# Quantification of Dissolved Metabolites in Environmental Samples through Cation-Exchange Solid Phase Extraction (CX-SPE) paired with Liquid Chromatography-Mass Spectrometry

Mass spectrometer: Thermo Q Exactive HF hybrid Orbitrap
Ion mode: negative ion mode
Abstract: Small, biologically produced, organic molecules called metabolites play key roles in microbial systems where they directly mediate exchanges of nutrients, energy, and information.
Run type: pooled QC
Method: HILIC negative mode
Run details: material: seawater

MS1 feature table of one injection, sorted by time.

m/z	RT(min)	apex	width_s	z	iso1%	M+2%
61.027	15.47	4.2e4	14	-	-	-
114.935	15.51	9.1e4	8	-	-	-
156.943	15.51	4.6e4	38	-	-	-
134.864	15.51	3.8e4	71	-	-	-
187.082	15.52	3.4e4	4	-	-	-
121.029	15.56	1.7e5	15	-	-	-
272.019	15.57	5.7e4	114	-	-	-
212.135	15.57	3.4e4	7	-	-	-
61.002	15.59	1.9e5	6	-	-	-
139.006	15.59	8.1e4	25	-	-	-
121.029	15.62	1.7e5	19	-	-	-
189.040	15.62	1.2e5	12	-	-	-
166.965	15.64	3.4e4	6	-	-	-
113.060	15.65	3.3e4	32	-	-	-
250.037	15.69	3.5e4	123	-	-	-
111.008	15.70	9.8e4	14	-	-	-
227.213	15.70	3.8e4	27	-	-	-
129.019	15.72	2.6e5	11	-	-	-
85.028	15.72	1.8e5	18	-	-	-
61.017	15.72	1.3e5	7	-	-	-
114.935	15.74	1.0e5	23	-	-	-
125.899	15.74	7.5e4	14	-	-	-
82.960	15.74	3.5e4	10	-	-	-
212.018	15.75	4.8e4	28	-	-	-
99.044	15.77	3.7e4	187	-	-	-
173.957	15.79	1.1e5	111	1	22	-
141.001	15.79	8.3e4	17	-	-	-
195.992	15.80	7.0e4	10	-	-	-
227.058	15.82	3.8e4	83	-	-	-
61.027	15.84	4.6e4	8	-	-	-
175.024	15.89	2.4e5	12	-	-	-
114.019	15.90	1.2e5	83	-	-	-
158.893	15.90	9.7e4	19	-	-	-
239.872	15.90	7.6e4	19	-	-	-
226.074	15.90	3.8e4	50	-	-	-
159.893	15.92	1.9e5	17	-	-	-
238.871	15.92	1.4e5	19	-	-	-
164.895	15.92	1.1e5	20	-	-	-
161.894	15.92	1.1e5	21	-	-	-
212.017	15.93	5.1e4	5	-	-	-
350.871	15.93	3.8e4	49	-	-	-
127.896	15.93	3.4e4	81	-	-	-
240.871	15.95	1.9e5	20	-	-	-
160.892	15.95	1.8e5	20	-	-	-
234.872	15.95	1.2e5	20	-	-	-
236.871	15.95	8.2e4	20	-	-	-
242.873	15.95	7.3e4	17	-	-	-
125.899	15.95	6.0e4	20	-	-	-
316.848	15.95	5.0e4	16	-	-	-
318.849	15.95	4.8e4	20	-	-	-
146.965	15.95	4.4e4	58	-	-	-
156.894	15.97	1.8e5	21	-	-	-
237.872	15.97	1.3e5	20	-	-	-
143.035	15.97	5.6e4	7	-	-	-
61.027	15.97	4.0e4	6	-	-	-
223.074	15.97	3.3e4	37	-	-	-
141.001	15.98	9.7e4	32	-	-	-
61.036	15.98	4.6e4	7	-	-	-
158.055	15.98	4.1e4	53	-	-	-
315.849	15.98	3.4e4	23	-	-	-
122.054	16.00	3.7e4	26	-	-	-
214.082	16.02	1.3e5	13	-	-	-
132.867	16.03	5.6e4	19	-	-	-
61.027	16.05	5.0e4	22	-	-	-
227.215	16.07	3.5e4	33	-	-	-
61.017	16.08	1.2e5	8	-	-	-
225.090	16.10	9.1e4	30	-	-	-
107.037	16.10	8.5e4	8	-	-	-
240.089	16.10	5.2e4	40	-	-	-
252.101	16.10	4.2e4	6	-	-	-
132.039	16.10	4.1e4	35	-	-	-
168.077	16.10	3.9e4	35	-	-	-
148.062	16.10	3.9e4	42	-	-	-
125.071	16.10	3.7e4	49	-	-	-
116.982	16.13	1.2e5	38	-	-	-
312.012	16.13	7.1e4	245	-	-	-
137.054	16.13	4.0e4	33	-	-	-
218.069	16.23	3.4e4	27	-	-	-
253.085	16.23	3.4e4	8	-	-	-
426.861	16.25	3.3e4	30	-	-	-
360.889	16.30	5.2e4	6	-	-	-
124.001	16.35	3.5e4	130	-	-	-
161.009	16.36	1.3e5	14	-	-	-
114.935	16.36	1.2e5	68	-	-	-
192.023	16.40	5.4e4	33	-	-	-
170.028	16.40	4.7e4	43	-	-	-
227.217	16.40	4.1e4	23	-	-	-
93.020	16.40	3.7e4	13	-	-	-
214.081	16.41	1.7e5	334	-	-	-
195.906	16.41	1.1e5	79	-	-	-
272.884	16.41	1.1e5	26	1	26	-
99.925	16.41	9.8e4	77	-	-	-
283.639	16.41	6.0e4	958	-	-	-
136.891	16.41	5.3e4	34	-	-	-
192.911	16.41	5.1e4	66	-	-	-
96.019	16.41	3.5e4	10	-	-	-
234.933	16.41	3.4e4	37	-	-	-
61.998	16.43	6.1e4	46	-	-	-
152.035	16.43	3.6e4	32	-	-	-
134.894	16.45	1.4e5	83	-	-	-
